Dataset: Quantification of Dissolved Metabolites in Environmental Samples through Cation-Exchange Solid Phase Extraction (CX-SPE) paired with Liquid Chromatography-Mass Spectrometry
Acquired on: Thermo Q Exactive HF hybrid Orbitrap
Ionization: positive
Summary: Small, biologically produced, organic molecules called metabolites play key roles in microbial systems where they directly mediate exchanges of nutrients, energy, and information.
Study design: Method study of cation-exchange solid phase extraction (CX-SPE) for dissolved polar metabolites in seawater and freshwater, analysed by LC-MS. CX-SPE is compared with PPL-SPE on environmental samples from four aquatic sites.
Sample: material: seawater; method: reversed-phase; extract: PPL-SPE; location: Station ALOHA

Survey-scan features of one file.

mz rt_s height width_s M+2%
352.212 352 6.1e4 16 -
410.218 352 6.9e4 17 -
207.095 353 1.4e5 3 -
453.344 354 1.0e5 4 -
245.139 354 7.8e4 3 -
196.133 355 1.5e5 3 -
484.208 355 6.3e4 3 -
186.222 356 2.0e5 5 -
158.986 356 6.4e4 138 -
110.522 358 3.0e5 91 -
220.133 359 1.3e5 3 -
209.077 359 1.1e5 22 -
292.248 359 6.3e4 3 -
284.128 360 1.1e5 28 -
190.979 360 3.1e5 443 -
192.976 360 1.9e5 424 -
125.038 360 1.8e5 491 -
379.175 360 7.9e4 61 -
101.985 360 1.4e5 397 -
183.989 360 1.0e5 56 -
367.175 360 8.4e4 88 -
450.846 360 8.3e4 2 -
311.128 360 6.5e4 2 -
381.191 360 6.4e4 81 -
111.541 361 3.6e5 6 -
185.023 361 3.0e5 6 -
171.035 361 2.8e5 261 -
435.333 361 1.5e5 3 -
222.525 361 1.3e5 4 -
113.036 361 1.1e5 9 -
178.991 361 9.2e4 117 -
409.186 361 7.3e4 62 -
377.160 361 7.1e4 102 -
352.690 361 6.7e4 2 -
421.186 361 6.7e4 14 -
491.300 361 2.9e5 3 -
554.286 361 2.5e5 2 -
526.433 361 2.2e5 3 -
527.267 361 2.1e5 3 46
157.029 361 1.9e5 51 -
552.448 361 1.8e5 3 -
254.135 361 1.4e5 3 -
222.527 361 1.4e5 2 -
194.975 361 1.3e5 386 -
459.352 361 1.2e5 2 -
538.310 361 1.2e5 2 -
196.550 361 8.9e4 3 -
472.318 361 8.4e4 2 -
511.290 361 7.4e4 2 -
326.280 361 7.4e4 2 -
343.307 361 6.2e4 2 -
199.030 361 3.5e5 328 -
238.160 361 1.6e5 2 -
152.995 361 1.6e5 577 -
197.067 361 1.4e5 3 -
196.133 361 7.2e4 3 -
216.096 362 2.2e5 21 -
152.017 362 1.4e5 150 -
383.170 362 6.8e4 110 -
335.149 362 6.6e4 13 -
351.180 362 7.4e4 27 -
397.186 362 6.2e4 53 -
169.977 363 1.3e5 281 -
155.994 363 1.2e5 451 -
367.269 363 1.1e5 5 -
384.296 364 2.2e5 6 -
175.075 364 7.9e4 4 -
121.101 365 1.9e5 5 -
215.128 365 1.3e5 3 -
260.186 366 8.9e4 3 -
389.251 366 1.8e5 6 -
123.117 366 7.1e4 5 -
209.115 366 6.5e4 2 -
232.191 366 6.2e4 3 -
187.133 366 1.3e5 3 -
188.563 366 4.5e5 4 -
169.122 366 7.2e4 5 -
216.094 368 1.5e5 53 -
156.991 368 1.3e5 213 -
188.564 369 4.6e5 6 -
528.234 370 6.7e4 2 -
144.138 371 3.7e5 3 -
210.128 371 7.2e4 3 -
163.039 371 9.8e4 3 -
222.526 373 6.3e4 7 -
272.222 373 6.0e4 3 -
209.154 374 8.1e4 4 -
188.564 376 4.6e5 9 -
162.068 378 6.3e4 3 -
203.128 378 7.4e4 3 -
178.099 378 6.1e4 3 -
149.096 379 6.6e4 5 -
262.180 380 1.8e5 3 -
141.091 381 6.1e4 6 -
187.133 381 1.1e5 4 -
95.086 382 2.2e5 3 -
139.112 382 1.0e5 6 -
333.170 382 6.4e4 6 -
198.149 382 2.9e5 3 -
216.159 382 1.7e5 3 -
145.065 382 1.3e5 4 -
195.138 382 1.2e5 4 -
258.207 382 1.1e5 3 -
213.149 382 1.0e5 3 -
157.122 382 1.0e5 4 -
261.217 382 6.1e4 2 -
163.075 382 3.8e5 4 -
296.141 382 7.7e4 3 -
117.070 382 6.9e4 4 -
111.021 383 3.3e5 2 -
183.989 384 8.7e4 10 -
111.021 387 2.9e5 5 -
304.176 387 6.2e4 3 -
233.132 387 6.0e4 3 -
238.159 389 7.4e4 3 -
201.131 391 6.8e4 79 -
151.075 391 1.4e5 5 -
356.186 392 1.8e5 10 -
111.021 392 3.2e5 15 -
195.102 393 2.3e5 3 -
438.083 394 9.0e4 14 -
230.175 396 6.6e4 3 -
227.164 397 6.8e4 4 -
209.154 397 1.2e5 3 -
183.989 397 9.0e4 6 -
276.145 397 9.0e4 3 -
177.055 397 6.7e4 5 -
210.205 398 9.2e4 38 -
197.154 398 6.0e4 4 -
183.989 400 8.0e4 7 -
173.165 400 1.9e5 3 -
163.112 400 7.9e4 4 -
200.165 400 6.8e4 10 -
368.265 402 1.2e5 6 -
179.107 402 6.2e4 6 -
188.107 402 7.3e4 4 -
373.220 403 9.3e4 6 -
203.121 403 9.2e4 117 -
265.144 404 7.2e4 4 -
227.092 408 6.1e4 3 -
183.989 409 7.7e4 5 -
305.207 410 9.8e4 61 -
209.077 410 1.3e5 56 -
336.160 410 8.6e4 11 -
236.201 411 1.8e5 3 -
124.041 411 1.4e5 254 -
183.989 411 7.5e4 3 -
151.112 412 9.1e4 7 -
135.096 412 7.9e4 2 -
134.090 412 2.1e5 2 -
226.200 412 6.8e4 10 -
298.180 412 1.4e5 3 -
195.118 413 1.3e5 3 -
394.202 413 9.4e4 7 -
225.196 413 5.0e5 8 -
111.021 413 3.1e5 13 -
225.149 413 1.1e5 3 -
135.097 413 1.8e5 3 -
134.090 414 4.3e5 2 -
133.084 414 2.6e5 3 -
301.179 414 1.7e5 3 -
302.186 414 1.4e5 3 -
211.596 414 1.0e5 3 -
165.091 414 3.0e5 3 -
216.096 414 1.6e5 50 -
233.115 414 1.6e5 3 -
137.096 414 1.1e5 3 -
294.999 414 2.0e5 3 -
250.609 414 1.4e5 2 -
256.191 414 1.0e5 3 -
209.582 414 7.0e4 3 -
150.085 414 7.0e4 4 -
267.004 414 6.7e4 4 -
230.096 415 1.2e5 2 -
299.160 415 9.3e4 2 -
109.102 415 9.1e4 5 -
297.151 415 7.0e4 3 -
183.989 415 7.1e4 10 -
233.201 416 1.3e5 32 -
434.156 416 9.0e4 3 -
312.196 416 6.8e4 16 -
222.530 416 6.2e4 14 -
181.122 416 2.5e5 4 -
178.123 416 6.2e4 8 -
163.075 417 3.1e5 3 -
261.110 417 2.7e5 3 -
239.128 417 1.4e5 4 -
284.186 417 8.8e4 3 -
202.217 418 3.3e5 3 -
350.175 418 7.5e4 26 -
185.154 419 2.1e5 3 -
227.128 419 7.0e4 6 -
246.170 419 9.3e4 4 -
209.077 420 1.2e5 11 -
94.546 420 9.4e4 62 -
246.243 420 8.2e4 9 -
216.094 422 1.5e5 41 -
235.131 422 1.4e5 3 -
258.207 422 4.2e5 3 -
195.138 422 3.6e5 3 -
